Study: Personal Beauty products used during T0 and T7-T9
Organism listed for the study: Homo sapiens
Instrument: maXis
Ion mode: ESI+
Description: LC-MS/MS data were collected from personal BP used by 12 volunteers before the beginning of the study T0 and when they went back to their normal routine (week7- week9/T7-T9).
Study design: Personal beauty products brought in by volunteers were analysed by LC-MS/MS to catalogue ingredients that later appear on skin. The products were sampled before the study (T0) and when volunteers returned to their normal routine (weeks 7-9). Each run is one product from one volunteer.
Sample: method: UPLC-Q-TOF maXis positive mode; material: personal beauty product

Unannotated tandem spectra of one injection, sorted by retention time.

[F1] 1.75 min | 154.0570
>50%: 154.0562
10-50%: 141.0412; 134.9973; 141.0696; 116.9941; 113.9627; 126.1036

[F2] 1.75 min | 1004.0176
>50%: 943.9854
10-50%: 414.9900; 886.7056; 928.2885; 651.7451; 789.9927; 902.0143; 945.1420; 625.2983; 285.7276; 721.8948; 944.0972; 916.5151; 157.0813

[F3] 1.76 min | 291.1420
>50%: 291.1417
10-50%: 179.0677
<10%: 162.0660; 249.1960; 81.0688; 250.0943; 107.0710; 180.1110; 245.0676; 161.0585; 288.9966; 262.2191; 182.9152; 289.1318

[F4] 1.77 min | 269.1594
>50%: 237.0093; 101.0611; 85.0986; 185.9633; 225.9931; 133.0847; 148.1211; 253.2860; 205.0199; 207.1174; 222.0219; 251.1486; 251.1990; 145.0906

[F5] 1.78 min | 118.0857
>50%: 118.0866
10-50%: 100.0241

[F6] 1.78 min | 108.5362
>50%: 98.5118
10-50%: 96.1690
<10%: 87.1835; 86.3170

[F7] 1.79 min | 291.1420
>50%: 291.1427
<10%: 179.0694; 249.9371; 161.0600; 268.0586; 230.0917; 174.8093; 175.9625; 256.9853; 180.0790; 262.9632; 269.0392; 158.8704; 157.0988

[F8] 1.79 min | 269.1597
>50%: 269.1610; 101.0580
10-50%: 145.0846; 111.1283; 151.0925; 207.1203; 89.0590; 146.0861; 224.9521; 247.8609; 105.0340; 106.0327

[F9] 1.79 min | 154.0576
>50%: 154.0574
10-50%: 134.9950; 117.9357; 131.9818

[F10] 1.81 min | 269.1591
>50%: 101.0588; 269.1623; 236.1439
10-50%: 237.1715; 103.0711; 154.1402; 228.8690; 146.0717; 250.0188; 135.0897; 145.0849; 151.0924; 107.0772; 251.1927

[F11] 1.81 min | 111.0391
>50%: 88.0226; 97.0287; 79.0158
10-50%: 87.0027; 99.0186; 87.9537; 87.0666

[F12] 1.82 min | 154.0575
>50%: 154.0554; 141.0504; 137.0958; 125.0588
10-50%: 118.9395; 107.0463

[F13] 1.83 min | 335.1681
>50%: 335.1676
10-50%: 150.0581; 265.0272; 294.1802; 151.0973; 319.2737; 287.9566; 317.2138; 293.0152; 174.0715; 315.2694
<10%: 315.0118; 201.0513; 320.0882

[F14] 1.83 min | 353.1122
>50%: 307.1075
10-50%: 219.0519; 163.0292; 308.1088; 175.0354; 191.1224; 263.0811; 225.0595; 237.0622; 311.0163; 313.2676; 315.1670; 302.7005; 145.0212

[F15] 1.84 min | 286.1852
>50%: 269.1613
10-50%: 145.0823; 107.0731; 101.0612; 89.0722; 163.0977; 251.1549; 157.0788; 177.1168; 149.1342; 270.1588; 207.1288; 266.7452; 101.9961

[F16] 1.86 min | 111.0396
>50%: 87.0037; 96.0129; 111.0424
10-50%: 97.0268; 78.0000; 99.0090; 88.0224; 101.0327; 85.0601; 79.0152; 99.0938; 99.0760; 87.1186; 98.8723

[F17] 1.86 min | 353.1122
>50%: 307.1032; 281.0922; 219.0506; 263.0793; 203.8829
10-50%: 313.1727; 193.0389; 207.0516; 211.0411; 237.0644; 334.1568; 351.2164; 245.0645; 278.2235

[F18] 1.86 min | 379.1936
>50%: 379.1942
10-50%: 173.1547; 115.0733; 322.0688; 235.0211; 377.1773; 166.0048; 349.1666; 328.3353; 295.1664; 293.0322; 246.9603; 356.2002; 159.0759

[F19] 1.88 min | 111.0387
>50%: 88.0233; 96.0053; 97.0307; 87.0025
10-50%: 99.0146; 83.0860; 100.0062; 99.9863

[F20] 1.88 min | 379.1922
>50%: 379.1943
10-50%: 240.0150; 271.0417; 348.9698; 333.1147; 297.1507; 331.2017; 263.1953; 310.1509; 310.9076; 355.1842

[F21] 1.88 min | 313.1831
>50%: 149.0590; 313.1875; 90.0608; 272.8776; 192.8798
10-50%: 269.0359; 279.1528; 156.8870; 273.0189; 250.9155; 270.2830; 163.0977; 105.0279; 156.9966

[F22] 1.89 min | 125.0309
>50%: 125.0347
10-50%: 84.9593; 102.0242

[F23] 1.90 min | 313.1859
>50%: 149.0598; 85.1015
10-50%: 272.1982; 215.0365; 285.2776; 101.0596; 250.1005; 126.0478; 183.1034; 211.0410; 207.1317; 251.1517; 284.8882; 239.0673

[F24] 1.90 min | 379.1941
>50%: 379.1950
10-50%: 311.1880; 350.9519; 375.2108; 335.1023; 355.1953; 377.2236; 273.1141; 256.1669; 331.9835; 313.2007; 196.0289; 302.3512; 262.9309

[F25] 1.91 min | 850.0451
>50%: 808.0044; 563.9852
10-50%: 242.9373; 499.3907; 850.0396; 293.1649; 628.8876; 403.7960; 668.8475; 693.9316; 715.0264; 543.9645; 369.4377; 752.9832

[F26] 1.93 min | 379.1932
>50%: 379.1943
10-50%: 305.9951; 323.0434; 289.0675; 365.2921; 140.0349
<10%: 339.9525; 164.9997; 368.3763; 296.8936; 312.2059; 212.0646; 261.1160; 300.8976

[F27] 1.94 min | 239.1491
>50%: 239.1514
10-50%: 89.0578; 125.0343; 134.0910; 177.8848; 204.0617; 133.0835; 175.8860; 196.1236; 178.1129
<10%: 189.1404; 151.0948

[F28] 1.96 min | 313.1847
>50%: 149.0580; 101.0606; 145.0868; 85.1004; 311.2581; 179.0214; 119.0740; 133.0800; 301.1632; 141.0341; 105.0360; 297.0786; 239.1902; 242.0303

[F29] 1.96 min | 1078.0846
>50%: 157.0842
10-50%: 158.0874; 416.0030
<10%: 159.0884; 689.4403; 531.1741; 1000.8404; 282.1734; 157.1211; 157.0090; 886.8595; 534.9147; 726.5653; 1057.9458

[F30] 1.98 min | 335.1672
>50%: 335.1663
10-50%: 278.7178
<10%: 78.1142; 254.0617; 207.1374; 235.0393; 295.1527; 333.1545; 317.1819; 227.1519; 333.3686; 316.0676; 317.7167; 332.1646
